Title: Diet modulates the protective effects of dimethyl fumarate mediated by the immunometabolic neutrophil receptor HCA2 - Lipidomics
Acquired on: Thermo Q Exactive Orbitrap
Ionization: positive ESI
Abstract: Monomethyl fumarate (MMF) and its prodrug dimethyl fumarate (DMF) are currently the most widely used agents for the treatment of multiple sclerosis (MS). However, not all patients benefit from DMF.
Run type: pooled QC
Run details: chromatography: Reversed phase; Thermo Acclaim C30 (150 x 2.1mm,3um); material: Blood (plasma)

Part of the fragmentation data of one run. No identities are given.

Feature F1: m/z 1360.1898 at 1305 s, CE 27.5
{"mz": [168.9241, 329.2448, 383.8805, 468.7768, 611.7670, 697.5850, 1196.7296], "intensity": [28, 54, 26, 30, 34, 100, 31]}

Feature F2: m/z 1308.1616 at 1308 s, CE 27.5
{"mz": [91.9525, 173.9838, 192.0722, 225.2173, 228.1703, 329.2387, 369.3536, 473.1894, 671.5668, 697.5869, 875.9041, 1099.7397], "intensity": [100, 18, 16, 15, 17, 18, 26, 19, 35, 21, 19, 20]}

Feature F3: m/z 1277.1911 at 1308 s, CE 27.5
{"mz": [91.9484, 91.9548, 120.0612, 297.3623, 312.2903, 369.3535, 677.9594, 680.6346, 1064.5864], "intensity": [86, 63, 19, 23, 30, 100, 26, 58, 28]}

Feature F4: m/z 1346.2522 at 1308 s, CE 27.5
{"mz": [109.0869, 124.9840, 147.1177, 151.1291, 161.1334, 176.8957, 214.9981, 329.2454, 384.0072, 397.3846, 697.5851, 700.1762, 1179.6782, 1306.4590], "intensity": [45, 57, 59, 59, 73, 58, 58, 60, 53, 100, 92, 51, 54, 63]}

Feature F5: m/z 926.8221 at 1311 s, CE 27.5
{"mz": [67.0283, 78.1064, 91.9494, 158.0836, 280.1087, 416.0351, 530.1081, 753.6631, 809.9191], "intensity": [20, 17, 100, 21, 20, 23, 24, 27, 24]}

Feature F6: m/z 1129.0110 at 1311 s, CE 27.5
{"mz": [87.0436, 91.9483, 91.9543, 101.0445, 149.0487, 183.8642, 423.9372, 790.8519], "intensity": [39, 90, 100, 43, 50, 46, 53, 52]}

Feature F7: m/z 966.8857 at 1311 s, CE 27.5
{"mz": [71.0860, 91.9511, 113.0924, 262.8631, 440.2581], "intensity": [22, 100, 17, 19, 20]}

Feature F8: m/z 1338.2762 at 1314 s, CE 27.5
{"mz": [135.1175, 147.1174, 149.1331, 161.1326, 311.2812, 312.2899, 369.3524, 370.3556, 371.3583, 679.6259, 680.6356, 681.6361], "intensity": [3, 3, 3, 5, 2, 50, 14, 8, 4, 2, 100, 4]}

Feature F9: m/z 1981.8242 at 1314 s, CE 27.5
{"mz": [147.1171, 149.1328, 161.1329, 162.1368, 175.1487, 189.1646, 203.1798, 215.1805, 243.2119, 257.2276, 259.2438, 287.2747, 305.2458, 312.2898, 369.3527, 370.3560, 371.3591, 372.3639, 673.5916, 674.6001, 679.6344, 680.6359], "intensity": [11, 4, 14, 4, 7, 4, 4, 3, 7, 4, 4, 4, 33, 15, 78, 67, 25, 4, 100, 4, 6, 46]}

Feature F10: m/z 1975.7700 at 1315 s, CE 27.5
{"mz": [147.1167, 149.1329, 161.1327, 175.1484, 189.1641, 201.1639, 203.1798, 215.1802, 233.2272, 243.2107, 259.2418, 287.2741, 305.2460, 306.2495, 369.3524, 370.3561, 371.3576, 673.5914, 674.5949, 733.6813, 1262.2809, 1818.6074], "intensity": [8, 3, 7, 4, 3, 2, 3, 4, 4, 5, 3, 4, 33, 3, 78, 11, 3, 100, 23, 2, 2, 3]}

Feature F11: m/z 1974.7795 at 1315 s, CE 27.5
{"mz": [147.1167, 149.1329, 161.1325, 175.1479, 189.1644, 199.4426, 215.1796, 243.2121, 257.2271, 287.2742, 305.2457, 369.3528, 370.3563, 371.3583, 372.3622, 507.0272, 673.5918, 734.4788, 824.1625, 863.6334, 1038.8591, 1180.9475], "intensity": [10, 5, 8, 6, 4, 4, 4, 5, 4, 4, 39, 63, 54, 17, 6, 4, 100, 4, 4, 5, 5, 5]}

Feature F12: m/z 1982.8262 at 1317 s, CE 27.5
{"mz": [147.1167, 149.1323, 161.1329, 175.1478, 215.1797, 243.2119, 247.2416, 259.2433, 305.2458, 306.2493, 312.2896, 369.3528, 370.3562, 371.3602, 673.5917, 674.5944, 679.6357, 680.6359, 681.6381, 1804.1034], "intensity": [5, 2, 5, 3, 3, 3, 2, 3, 35, 4, 18, 46, 10, 3, 100, 26, 3, 44, 12, 2]}
